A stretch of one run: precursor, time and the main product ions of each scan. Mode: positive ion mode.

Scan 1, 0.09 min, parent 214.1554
```text
1. 85.0383/12
2. 112.9671/6
3. 113.0313/37
4. 113.9481/10
5. 127.0825/34
6. 128.0874/5
7. 131.0776/5
8. 155.0762/42
9. 172.0508/6
10. 172.1088/7
11. 172.1417/8
12. 172.9819/20
13. 196.0288/4
14. 197.1209/100
```

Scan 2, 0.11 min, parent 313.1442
```text
1. 91.0548/78
2. 149.0231/100
3. 205.0849/36
4. 212.1282/4
5. 239.0680/5
6. 313.1460/67
```

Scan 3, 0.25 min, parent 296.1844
```text
1. 149.0187/100
2. 205.0796/19
3. 279.1501/23
```

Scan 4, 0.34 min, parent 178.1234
```text
1. 58.0663/16
2. 65.0403/8
3. 76.9267/10
4. 88.0196/11
5. 91.0526/100
6. 119.0453/81
7. 120.0818/8
8. 129.0510/20
9. 133.0790/16
10. 135.0884/27
11. 150.0265/8
12. 160.0367/10
13. 160.0690/21
14. 161.0796/26
```

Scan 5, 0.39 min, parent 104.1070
```text
1. 58.0659/26
2. 59.0741/2
3. 60.0820/34
4. 104.1053/100
```

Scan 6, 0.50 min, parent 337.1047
```text
1. 59.0626/100
2. 238.9297/4
3. 279.0958/10
4. 337.1038/60
```

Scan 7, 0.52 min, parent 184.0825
```text
1. 82.9399/6
2. 82.9985/100
3. 84.0024/4
4. 84.0812/4
5. 101.0093/45
6. 101.1095/6
7. 119.0189/5
8. 124.0239/53
9. 124.9971/3
10. 125.1082/5
11. 143.0193/6
12. 143.0330/4
13. 143.0550/44
```

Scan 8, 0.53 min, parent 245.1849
```text
1. 72.0827/47
2. 83.9997/35
3. 102.0090/39
4. 125.0277/32
5. 144.0293/50
6. 144.0567/39
7. 146.1152/31
8. 185.0401/24
9. 185.0594/26
10. 185.0833/26
11. 204.0791/28
12. 210.1559/22
13. 228.1272/24
14. 245.1822/100
```

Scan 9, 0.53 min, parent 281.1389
```text
1. 69.0340/4
2. 107.0868/5
3. 121.0256/4
4. 122.0342/3
5. 123.0343/5
6. 135.0801/12
7. 149.0229/60
8. 150.0246/73
9. 151.0273/100
10. 206.0880/9
11. 207.0904/14
12. 246.1407/4
```

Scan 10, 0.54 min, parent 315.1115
```text
1. 59.0626/52
2. 88.1102/19
3. 212.1977/19
4. 214.0063/17
5. 242.1883/32
6. 256.1420/21
7. 280.1588/15
8. 280.2025/44
9. 280.2368/15
10. 297.2045/70
11. 297.2309/40
12. 298.1974/20
13. 298.2384/30
14. 315.1139/100
```

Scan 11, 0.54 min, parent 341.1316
```text
1. 59.0638/8
2. 152.0603/4
3. 167.0809/4
4. 179.0460/4
5. 180.9648/4
6. 215.0192/5
7. 220.1772/15
8. 240.9927/8
9. 296.8973/5
10. 296.9642/4
11. 322.9910/4
12. 323.2436/7
13. 324.1577/7
14. 341.1343/100
```

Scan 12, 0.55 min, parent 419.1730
```text
1. 119.0488/38
2. 147.0587/10
3. 149.0246/15
4. 227.1695/6
5. 265.1099/19
6. 283.1184/9
7. 336.9164/8
8. 337.1307/8
9. 358.9225/13
10. 359.1387/8
11. 378.1130/6
12. 383.1419/11
13. 401.1640/56
14. 419.1670/100
```

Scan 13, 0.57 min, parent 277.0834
```text
1. 84.0781/3
2. 98.9717/2
3. 98.9786/2
4. 131.0804/3
5. 157.0160/4
6. 157.0456/7
7. 158.0088/3
8. 174.0078/3
9. 179.1435/3
10. 194.0912/2
11. 213.1200/2
12. 217.0834/7
13. 221.1141/2
14. 277.0870/100
```

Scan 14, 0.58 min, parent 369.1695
```text
1. 59.0628/10
2. 105.0703/10
3. 192.9671/5
4. 197.1208/5
5. 222.0064/7
6. 234.1236/7
7. 266.9775/6
8. 308.9620/8
9. 308.9794/4
10. 311.1697/6
11. 311.1959/9
12. 327.0720/9
13. 352.2503/9
14. 369.1683/100
```

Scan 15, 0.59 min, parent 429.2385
```text
1. 59.0675/2
2. 105.0714/5
3. 119.0848/2
4. 133.0653/24
5. 261.1177/2
6. 271.0762/4
7. 279.1209/4
8. 369.1855/2
9. 383.2979/4
10. 393.2375/2
11. 393.2711/2
12. 411.2771/2
13. 412.3025/4
14. 429.2332/100
```

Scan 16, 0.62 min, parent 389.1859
```text
1. 59.0647/21
2. 88.1141/13
3. 105.0695/17
4. 106.0739/13
5. 121.0611/9
6. 129.0534/9
7. 263.0145/7
8. 284.9925/4
9. 328.9664/5
10. 345.0139/7
11. 372.2212/10
12. 372.2498/4
13. 372.3269/25
14. 389.1883/100
```

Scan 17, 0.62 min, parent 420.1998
```text
1. 119.0498/59
2. 129.0527/7
3. 147.0672/8
4. 249.1141/11
5. 265.1069/54
6. 283.1215/100
7. 325.0348/8
8. 385.1617/23
9. 385.2626/9
10. 385.3523/5
11. 403.1822/92
12. 403.2243/6
13. 403.2366/6
14. 420.2004/31
```

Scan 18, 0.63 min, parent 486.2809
```text
1. 71.0629/100
2. 72.0618/16
3. 72.0823/26
4. 133.0634/14
5. 133.0855/15
6. 186.0600/15
7. 231.2001/14
8. 336.1230/7
9. 336.1414/9
10. 352.1234/13
11. 371.2316/36
12. 469.0943/8
13. 469.3386/54
14. 484.7410/12
```

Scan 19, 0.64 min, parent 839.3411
```text
1. 425.1365/19
2. 453.1687/100
3. 839.3448/16
```

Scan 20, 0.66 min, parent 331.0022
```text
1. 91.0556/15
2. 92.0596/17
3. 98.9847/100
4. 149.0216/24
5. 150.0256/14
6. 174.9937/23
7. 176.9886/39
8. 206.0928/13
9. 228.1892/9
10. 252.9978/35
11. 254.9930/26
12. 258.0621/15
13. 314.1514/33
14. 331.0012/88
```

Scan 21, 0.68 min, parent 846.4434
```text
1. 119.0858/11
2. 135.0804/3
3. 281.1390/8
4. 415.2122/100
5. 432.2393/49
6. 846.4464/23
```

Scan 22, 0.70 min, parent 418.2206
```text
1. 88.1163/3
2. 116.0603/2
3. 119.0867/38
4. 120.0887/41
5. 121.0894/10
6. 122.0973/4
7. 135.0793/3
8. 136.0822/4
9. 261.0467/3
10. 297.1108/3
11. 357.9863/2
12. 377.1204/9
13. 383.2676/3
14. 418.2200/100
```

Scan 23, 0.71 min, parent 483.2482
```text
1. 69.0462/22
2. 119.0850/10
3. 135.0802/3
4. 281.1352/2
5. 397.2052/1
6. 415.2155/22
7. 466.1945/1
8. 481.7021/1
9. 481.7331/1
10. 483.2480/100
```

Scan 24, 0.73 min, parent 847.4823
```text
1. 119.0849/13
2. 281.1393/7
3. 415.2133/100
4. 416.2169/95
5. 432.2399/51
6. 433.2435/52
```

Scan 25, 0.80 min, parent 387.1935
```text
1. 175.0149/26
2. 227.0487/2
3. 231.0783/5
4. 275.0670/8
5. 313.1196/5
6. 314.1237/17
7. 331.1306/80
8. 370.1863/28
9. 387.1949/100
```

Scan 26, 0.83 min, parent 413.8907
```text
1. 83.0504/18
2. 88.1133/53
3. 102.1319/17
4. 119.0859/17
5. 133.0662/43
6. 134.0715/18
7. 257.0561/15
8. 263.1258/13
9. 279.1309/32
10. 280.1273/27
11. 313.1204/72
12. 313.1380/11
13. 353.9968/17
14. 369.1766/100
```

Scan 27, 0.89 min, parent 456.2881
```text
1. 59.0626/6
2. 88.1129/29
3. 295.1944/1
4. 355.0633/1
5. 421.2608/1
6. 439.3640/1
7. 456.2831/100
```

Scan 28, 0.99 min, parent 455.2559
```text
1. 59.0625/16
2. 455.2543/100
```

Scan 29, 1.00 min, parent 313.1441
```text
1. 91.0556/59
2. 149.0233/100
3. 205.0898/29
4. 212.1020/3
5. 212.1236/3
6. 271.1619/6
7. 296.2053/4
8. 313.1435/46
```

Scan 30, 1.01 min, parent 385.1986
```text
1. 59.0639/30
2. 88.1146/16
3. 119.0897/16
4. 133.0639/100
5. 235.1280/13
6. 251.1261/63
7. 280.9724/25
8. 281.0185/11
9. 324.3157/12
10. 324.9560/21
11. 324.9909/9
12. 325.1887/18
13. 350.2740/6
14. 368.2909/13
```

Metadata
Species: Homo sapiens
Study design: Lipidomics of HuH-7_Lok liver cell lines with stable overexpression or shRNA knockdown of NAFLD-associated genes such as PNPLA3, GCKR, PPP1R3B and TM6SF2. All cells were loaded with oleate-BSA before collection. The design compares modified lines with vector or non-targeting controls.
Sample: treatment: BSA-oleate; genotype: PPP1R3B knockdown (shRNA); strain: HuH-7_Lok; dose: 200 µM oleate for 24 h; medium: delipidated serum DMEM; material: HuH-7_Lok liver cell line cells
Title: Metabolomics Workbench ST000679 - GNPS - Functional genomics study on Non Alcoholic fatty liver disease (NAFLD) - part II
